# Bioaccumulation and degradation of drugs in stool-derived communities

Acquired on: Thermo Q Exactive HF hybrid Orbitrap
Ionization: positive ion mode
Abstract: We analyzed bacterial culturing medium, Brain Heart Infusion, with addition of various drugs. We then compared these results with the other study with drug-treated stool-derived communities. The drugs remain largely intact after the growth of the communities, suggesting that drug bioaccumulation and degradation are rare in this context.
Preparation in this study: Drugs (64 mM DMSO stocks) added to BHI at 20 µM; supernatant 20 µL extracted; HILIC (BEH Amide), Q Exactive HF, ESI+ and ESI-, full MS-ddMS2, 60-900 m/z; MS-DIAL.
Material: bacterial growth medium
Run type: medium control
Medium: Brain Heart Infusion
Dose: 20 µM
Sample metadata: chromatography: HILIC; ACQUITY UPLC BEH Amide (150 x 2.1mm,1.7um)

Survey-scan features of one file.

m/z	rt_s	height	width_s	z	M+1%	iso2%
134.1127	149	7.5e5	2	-	-	-
105.0372	149	6.6e5	2	-	-	-
275.0615	149	6.3e5	1	-	-	-
588.3036	149	5.1e5	2	-	-	-
316.1505	149	3.9e5	3	-	-	-
720.3907	149	3.9e5	2	-	-	-
551.2998	150	2.0e6	3	2	68	-
243.1341	150	1.6e6	3	-	-	-
573.2819	150	1.3e6	3	2	68	-
708.3807	150	1.3e6	2	1	42	-
181.0584	150	8.3e5	2	-	-	-
245.0897	150	7.7e5	2	-	-	-
194.0224	150	5.0e5	2	-	-	-
247.1031	150	1.7e6	4	1	9	-
525.2673	150	1.2e6	3	1	33	-
607.2755	150	1.2e6	3	2	71	-
315.0904	150	9.9e5	4	-	-	-
641.2698	150	7.9e5	2	2	59	-
259.1031	150	7.3e5	3	-	-	-
165.0135	150	6.6e5	5	-	-	-
201.0870	150	6.5e5	3	-	-	-
335.0591	150	5.0e5	2	-	-	-
327.0905	150	4.1e5	3	-	-	-
104.0707	151	3.0e6	2	-	-	-
124.0871	151	1.3e6	4	-	-	-
267.0716	151	7.5e5	2	-	-	-
770.8514	151	7.5e5	3	-	-	-
675.2627	151	6.3e5	2	2	44	-
838.8380	151	6.0e5	3	-	-	-
79.0217	151	4.1e6	2	-	-	-
362.0200	151	4.0e6	2	-	-	-
245.0510	151	2.9e6	2	1	9	-
294.0325	151	2.5e6	2	-	-	-
313.0383	151	2.2e6	2	-	-	-
381.0258	151	1.7e6	2	-	-	-
236.0716	151	1.5e6	4	-	-	-
547.2490	151	1.3e6	3	1	27	-
136.0758	151	1.3e6	2	-	-	-
165.0547	151	1.2e6	3	-	-	-
437.0860	151	1.2e6	2	-	-	-
430.0078	151	1.1e6	2	-	-	-
569.2313	151	6.6e5	2	-	-	-
383.0779	151	6.5e5	3	-	-	-
350.1213	151	6.2e5	3	-	-	-
105.0426	151	6.1e5	4	-	-	-
773.9366	151	6.1e5	2	-	-	-
449.0135	151	5.9e5	2	-	-	-
215.1269	151	5.9e5	2	-	-	-
703.3040	151	5.8e5	4	-	-	-
709.2561	151	4.5e5	2	2	67	-
523.2121	151	4.4e5	2	-	-	-
236.1120	151	4.3e5	2	-	-	-
497.9946	151	4.1e5	2	-	-	-
455.2251	151	4.1e5	2	-	-	-
312.0406	151	3.8e5	3	-	-	-
725.2857	151	3.6e5	3	-	-	-
403.0467	151	3.3e5	2	-	-	-
498.9015	151	4.6e6	3	1	7	-
501.9876	151	3.5e6	2	1	9	-
126.1367	151	3.4e6	3	-	-	-
566.8889	151	2.9e6	3	-	-	-
185.1149	151	2.4e6	4	-	-	-
569.9750	151	1.8e6	2	-	-	-
634.8761	151	1.6e6	3	1	15	-
637.9623	151	1.5e6	2	-	-	-
176.0659	151	1.3e6	3	-	-	-
119.0835	151	1.1e6	2	-	-	-
702.8640	151	1.1e6	3	-	-	-
80.1314	151	9.5e5	3	-	-	-
301.1108	151	9.3e5	2	-	-	-
170.1005	151	8.7e5	2	-	-	-
705.9497	151	8.5e5	2	-	-	-
132.0033	151	7.5e5	2	-	-	-
573.0606	151	7.5e5	2	-	-	-
369.0984	151	6.4e5	2	-	-	-
505.0734	151	6.1e5	2	-	-	-
203.0767	151	5.3e5	2	-	-	-
641.0481	151	4.9e5	1	-	-	-
163.0473	151	4.8e5	2	-	-	-
218.1517	151	4.4e5	4	-	-	-
577.2265	151	4.3e5	4	-	-	-
841.9237	151	4.0e5	2	-	-	-
399.2354	152	7.6e5	3	-	-	-
206.0401	152	7.1e5	3	-	-	-
65.0197	152	4.1e5	4	-	-	-
413.0884	152	4.1e5	3	-	-	-
117.0742	152	3.9e6	1	-	-	-
146.1176	152	3.8e6	4	1	8	-
369.0625	152	1.7e6	2	-	-	-
437.0499	152	6.5e5	2	-	-	-
541.1680	152	4.9e5	2	-	-	-
274.0274	152	4.5e5	3	-	-	-
331.0857	152	4.5e5	3	-	-	-
399.0728	152	3.7e5	2	-	-	-
505.0374	152	3.3e5	2	-	-	-
377.9763	152	2.9e6	2	-	-	-
301.0749	152	2.6e6	3	1	12	-
445.9637	152	1.8e6	2	-	-	-
497.2044	152	1.6e6	3	1	22	-
180.0745	152	1.6e6	3	-	-	-
216.0221	152	1.4e6	2	-	-	-
277.1137	152	1.3e6	3	-	-	-
513.9515	152	1.0e6	2	-	-	-
376.1868	152	9.9e5	4	-	-	-
521.1595	152	9.6e5	2	-	-	-
313.0748	152	7.7e5	3	-	-	-
345.1011	152	7.4e5	3	-	-	-
363.9969	152	7.3e5	2	-	-	-
296.1584	152	6.7e5	4	-	-	-
263.0980	152	6.6e5	4	-	-	-
581.9384	152	6.3e5	2	-	-	-
519.1863	152	6.1e5	3	-	-	-
431.9846	152	6.0e5	2	-	-	-
381.0624	152	5.9e5	2	-	-	-
402.1240	152	5.8e5	2	-	-	-
340.1846	152	5.6e5	4	-	-	-
555.2451	152	5.0e5	7	-	-	-
589.1471	152	5.0e5	2	-	-	-
449.0504	152	4.9e5	2	-	-	-
394.1587	152	4.9e5	4	-	-	-
467.1753	152	4.9e5	4	-	-	-
356.1796	152	4.5e5	5	-	-	-
513.2323	152	4.4e5	3	-	-	-
351.9972	152	4.4e5	2	-	-	-
338.1187	152	4.3e5	3	-	-	-
424.2171	152	4.2e5	3	-	-	-
528.3032	152	4.2e5	4	-	-	-
304.1245	152	3.9e5	2	-	-	-
265.0595	152	3.7e5	2	-	-	-
79.0217	153	4.8e6	2	-	-	-
148.0346	153	3.8e6	2	-	-	-
228.0220	153	3.2e6	2	-	-	-
296.0095	153	2.9e6	2	-	-	-
475.2227	153	2.8e6	3	1	20	-
499.1779	153	2.4e6	3	1	19	-
433.2424	153	2.0e6	5	-	-	-
255.1317	153	1.7e6	4	-	-	-
279.1340	153	1.4e6	4	-	-	-
380.1429	153	9.2e5	3	-	-	-
209.0923	153	9.1e5	4	-	-	-
316.1868	153	8.7e5	7	-	-	-
249.0848	153	8.5e5	4	-	-	-
284.0095	153	7.9e5	2	-	-	-
491.2502	153	7.9e5	4	1	30	-
552.2153	153	7.9e5	2	-	-	-
318.2025	153	7.8e5	4	-	-	-
274.1762	153	7.4e5	5	-	-	-
275.0615	153	7.3e5	3	-	-	-
330.1403	153	7.3e5	3	-	-	-
529.0009	153	5.3e5	2	-	-	-
536.2693	153	5.1e5	3	-	-	-
215.0404	153	5.1e5	2	-	-	-
384.1128	153	5.0e5	5	-	-	-
648.2624	153	4.7e5	2	-	-	-
290.1090	153	3.8e5	4	-	-	-
343.0491	153	3.4e5	4	-	-	-
512.2599	153	3.3e5	2	-	-	-
184.0945	153	3.0e6	2	-	-	-
311.0592	153	1.8e6	2	-	-	-
530.2336	153	1.5e6	3	1	28	-
393.0260	153	9.9e5	2	-	-	-
186.0874	153	8.6e5	3	-	-	-
379.0466	153	7.6e5	2	-	-	-
461.0136	153	6.8e5	2	-	-	-
271.0402	153	6.5e5	3	-	-	-
173.0922	153	6.1e5	4	-	-	-
143.1181	153	6.1e5	4	-	-	-
523.2009	153	5.8e5	2	-	-	-
243.0775	153	5.3e5	3	-	-	-
299.0592	153	5.3e5	2	-	-	-
382.1956	153	5.3e5	3	-	-	-
373.1590	153	4.8e5	5	-	-	-
318.1485	153	4.5e5	3	-	-	-
163.1098	153	3.7e5	2	-	-	-
344.1455	153	3.6e5	2	-	-	-
69.0340	154	3.5e6	3	-	-	-
247.0803	154	2.7e6	4	-	-	-
325.0386	154	2.6e6	2	-	-	-
227.1027	154	2.2e6	3	1	12	-
225.0346	154	1.1e6	3	-	-	-
272.1607	154	1.1e6	4	-	-	-
360.2133	154	1.1e6	3	-	-	-
501.2196	154	9.9e5	3	-	-	-
514.2877	154	8.6e5	4	-	-	-
126.0221	154	7.9e5	2	-	-	-
593.2548	154	6.1e5	3	-	-	-
289.0774	154	4.8e5	2	-	-	-
328.1505	154	3.3e5	2	-	-	-
205.0684	154	2.5e6	2	-	-	-
354.0774	154	2.4e6	2	-	-	-
303.0566	154	1.9e6	2	1	16	-
167.0816	154	1.5e6	4	-	-	-
626.2797	154	1.1e6	3	1	36	-
571.2723	154	9.9e5	3	-	-	-
402.2347	154	7.2e5	6	-	-	-
231.0978	154	6.2e5	4	-	-	-
68.0500	154	6.1e5	3	-	-	-
372.1767	154	5.8e5	4	-	-	-
374.2287	154	4.6e5	3	-	-	-
324.0592	154	3.6e5	2	-	-	-
288.1068	155	4.0e6	2	1	14	-
316.1368	155	2.5e6	4	-	-	-
199.1079	155	1.7e6	3	-	-	-
101.0601	155	1.7e6	4	-	-	-
221.0956	155	1.6e6	4	-	-	-
274.0912	155	1.6e6	2	-	-	-
365.1800	155	1.4e6	2	-	-	-
358.1612	155	1.4e6	3	-	-	-
327.1166	155	1.2e6	2	-	-	-
138.0527	155	1.1e6	2	-	-	-
628.3299	155	1.1e6	2	-	-	-
277.0898	155	1.0e6	2	-	-	-
431.1883	155	8.4e5	1	-	-	-
405.2124	155	8.2e5	2	-	-	-
445.1934	155	7.5e5	4	-	-	-
244.0793	155	6.8e5	1	-	-	-
326.1694	155	6.7e5	5	-	-	-
244.0930	155	6.3e5	3	-	-	-
212.1088	155	5.7e5	3	-	-	-
418.1456	155	5.1e5	3	-	-	-
338.1697	155	4.9e5	4	-	-	-
80.0500	155	4.9e5	3	-	-	-
212.0918	155	4.8e5	3	-	-	-
171.1129	155	4.1e5	3	-	-	-
264.1082	155	3.9e5	2	-	-	-
604.2977	155	3.8e6	3	1	46	-
312.1532	155	3.6e6	2	-	-	-
371.2290	155	2.5e6	2	1	14	-
229.1184	155	2.4e6	3	-	-	-
100.0760	155	2.2e6	4	-	-	-
282.1426	155	2.1e6	4	-	-	-
342.1641	155	1.3e6	2	-	-	-
553.3347	155	1.0e6	3	-	-	-
381.2115	155	9.7e5	2	-	-	-
510.2324	155	9.6e5	2	-	-	-
379.1955	155	9.4e5	1	-	-	-
326.1822	155	7.9e5	4	-	-	-
198.0973	155	7.8e5	3	-	-	-
245.1497	155	7.8e5	4	-	-	-
358.1974	155	6.8e5	5	-	-	-
499.2204	155	6.8e5	2	-	-	-
339.1649	155	6.7e5	4	-	-	-
647.3882	155	6.7e5	2	-	-	-
153.0660	155	6.3e5	4	-	-	-
273.0881	155	5.6e5	2	-	-	-
211.0691	155	5.4e5	1	-	-	-
575.3165	155	5.3e5	2	-	-	-
348.1591	155	5.1e5	4	-	-	-
370.1413	155	5.0e5	2	-	-	-
650.3116	155	4.7e5	2	-	-	-
546.2597	155	4.4e5	2	-	-	-
353.1804	155	4.1e5	6	-	-	-
273.1446	155	4.1e5	6	-	-	-
383.2291	155	3.8e5	4	-	-	-
126.0551	155	3.5e5	7	-	-	-
208.1810	155	3.5e5	3	-	-	-
706.3747	155	4.4e6	2	1	32	-
252.1091	155	4.3e6	4	-	-	-
253.1185	155	4.0e6	2	1	13	-
356.1453	155	3.6e6	2	-	-	-
295.1289	155	2.6e6	2	-	-	-
329.1819	155	2.4e6	5	-	-	-
281.0744	155	2.3e6	2	-	-	-
728.3051	155	1.8e6	3	1	45	-
557.8189	155	1.7e6	2	2	52	-
276.1443	155	1.5e6	2	-	-	-
354.1646	155	1.4e6	2	-	-	-
607.3066	155	1.4e6	2	-	-	-
325.1485	155	1.4e6	2	-	-	-
330.1296	155	1.3e6	2	-	-	-
359.2291	155	1.3e6	2	-	-	-
378.1274	155	1.3e6	2	-	-	-
472.2048	155	1.2e6	2	-	-	-
236.9982	155	1.2e6	2	-	-	-
368.1801	155	9.0e5	2	-	-	-
477.2380	155	8.0e5	3	-	-	-
174.0873	155	7.4e5	2	-	-	-
281.1132	155	6.4e5	2	-	-	-
417.2342	155	6.1e5	9	-	-	-
329.2182	155	6.1e5	2	-	-	-
324.1552	155	5.7e5	4	-	-	-
291.1745	155	5.4e5	5	-	-	-
561.2859	155	5.3e5	2	-	-	-
281.1608	155	5.1e5	3	-	-	-
463.2170	155	4.6e5	2	-	-	-
160.0969	155	4.6e5	4	-	-	-
180.0866	155	4.2e5	4	-	-	-
224.0919	155	4.1e5	3	-	-	-
139.0978	155	3.8e5	2	-	-	-
206.1023	155	3.7e5	2	-	-	-
123.0555	155	3.5e5	8	-	-	-
144.1020	156	4.8e6	2	-	-	-
346.1975	156	3.5e6	2	1	9	-
690.3438	156	2.3e6	2	1	37	-
148.0968	156	1.7e6	4	-	-	-
310.1761	156	1.7e6	2	-	-	-
118.0654	156	1.7e6	6	-	-	-
330.1660	156	1.6e6	2	-	-	-
430.2663	156	1.2e6	2	-	-	-
334.1974	156	1.1e6	5	-	-	-
291.1551	156	1.0e6	4	-	-	-
365.1924	156	7.6e5	2	-	-	-
215.0163	156	7.6e5	2	-	-	-
479.2980	156	6.9e5	2	-	-	-
429.2344	156	6.9e5	4	-	-	-
377.1923	156	6.8e5	3	-	-	-
470.3338	156	6.5e5	2	-	-	-
401.2393	156	6.1e5	3	-	-	-
229.1293	156	6.0e5	2	-	-	-
347.1563	156	5.7e5	2	-	-	-
111.5895	156	5.7e5	2	-	-	-
375.2238	156	5.4e5	4	-	-	-
677.3976	156	4.8e5	2	-	-	-
304.1703	156	4.7e5	2	-	-	-
654.3089	156	4.2e5	2	-	-	-
242.1500	156	3.9e5	4	-	-	-
322.1430	156	3.7e5	2	-	-	-
367.1956	156	3.7e5	5	-	-	-
431.2499	156	3.6e5	4	-	-	-
134.0812	156	4.0e6	2	-	-	-
488.2509	156	4.0e6	3	1	32	-
207.0799	156	3.6e6	2	-	-	-
251.1061	156	2.7e6	2	-	-	-
603.3136	156	2.4e6	4	1	38	-
190.1074	156	2.1e6	3	-	-	-
345.2131	156	2.0e6	2	-	-	-
102.0553	156	1.5e6	2	-	-	-
337.1607	156	9.3e5	2	-	-	-
776.3463	156	9.2e5	3	1	54	-
395.2029	156	9.0e5	3	-	-	-
293.1133	156	6.5e5	2	-	-	-
542.2458	156	6.0e5	2	-	-	-
447.2596	156	5.1e5	2	-	-	-
284.1605	156	4.7e5	2	-	-	-
227.1391	156	4.6e5	2	-	-	-
739.4344	156	4.5e5	2	-	-	-
419.2438	156	4.4e5	2	-	-	-
378.1690	156	4.3e5	2	-	-	-
230.0773	156	4.3e5	2	-	-	-
88.0761	156	4.2e5	4	-	-	-
129.1024	156	3.7e6	2	-	-	-
454.2661	156	2.5e6	2	1	21	-
197.0895	156	1.8e6	2	-	-	-
391.1973	156	1.5e6	2	-	-	-
148.0427	156	1.5e6	2	-	-	-
664.3279	156	1.3e6	2	1	36	-
471.1888	156	1.0e6	3	-	-	-
157.0972	156	8.3e5	2	-	-	-
240.1343	156	6.4e5	2	-	-	-
527.3189	156	6.2e5	3	-	-	-
446.2609	156	5.4e5	6	-	-	-
127.0503	157	3.0e6	2	-	-	-
351.1763	157	2.6e6	4	1	16	-
304.1866	157	2.4e6	2	1	14	-
312.1111	157	2.4e6	5	1	14	-
387.2713	157	2.4e6	2	1	22	-
401.2871	157	2.3e6	5	-	-	-
578.2488	157	2.0e6	2	1	27	-
302.1710	157	1.8e6	3	-	-	-
213.1234	157	1.3e6	5	-	-	-
373.2081	157	1.3e6	5	-	-	-
447.2448	157	9.0e5	2	-	-	-
594.3242	157	8.4e5	2	-	-	-
776.4254	157	8.0e5	2	-	-	-
413.2393	157	7.9e5	5	-	-	-
349.2083	157	7.5e5	2	-	-	-
368.2292	157	7.3e5	5	-	-	-
288.1189	157	6.2e5	2	-	-	-
568.2725	157	5.8e5	2	-	-	-
435.2453	157	5.7e5	4	-	-	-
471.2197	157	5.4e5	2	-	-	-
417.1916	157	5.3e5	2	-	-	-
405.1797	157	4.8e5	2	-	-	-
785.4397	157	3.9e5	2	-	-	-
459.2452	157	3.9e5	3	-	-	-
245.0768	157	4.8e6	2	-	-	-
169.0972	157	4.1e6	2	1	8	-
283.1271	157	3.7e6	4	1	13	-
385.2195	157	2.4e6	2	1	13	-
258.1448	157	2.3e6	2	-	-	-
407.2288	157	1.7e6	3	1	29	-
506.2983	157	1.4e6	4	1	32	-
763.9136	157	1.4e6	3	2	84	-
336.1587	157	1.3e6	2	-	-	-
285.1445	157	1.3e6	4	-	-	-
632.3218	157	1.1e6	2	-	-	-
477.2195	157	9.6e5	2	-	-	-
366.1775	157	9.3e5	2	-	-	-
355.1977	157	9.3e5	2	-	-	-
409.1815	157	9.1e5	2	-	-	-
152.0706	157	8.6e5	2	-	-	-
65.2854	157	8.3e5	3	-	-	-
112.0997	157	7.8e5	2	-	-	-
520.2978	157	7.2e5	2	-	-	-
513.3033	157	6.8e5	2	-	-	-
65.2865	157	6.4e5	2	-	-	-
471.2564	157	5.7e5	2	-	-	-
256.1292	157	5.7e5	3	-	-	-
314.1346	157	5.6e5	2	-	-	-
501.2925	157	5.2e5	2	-	-	-
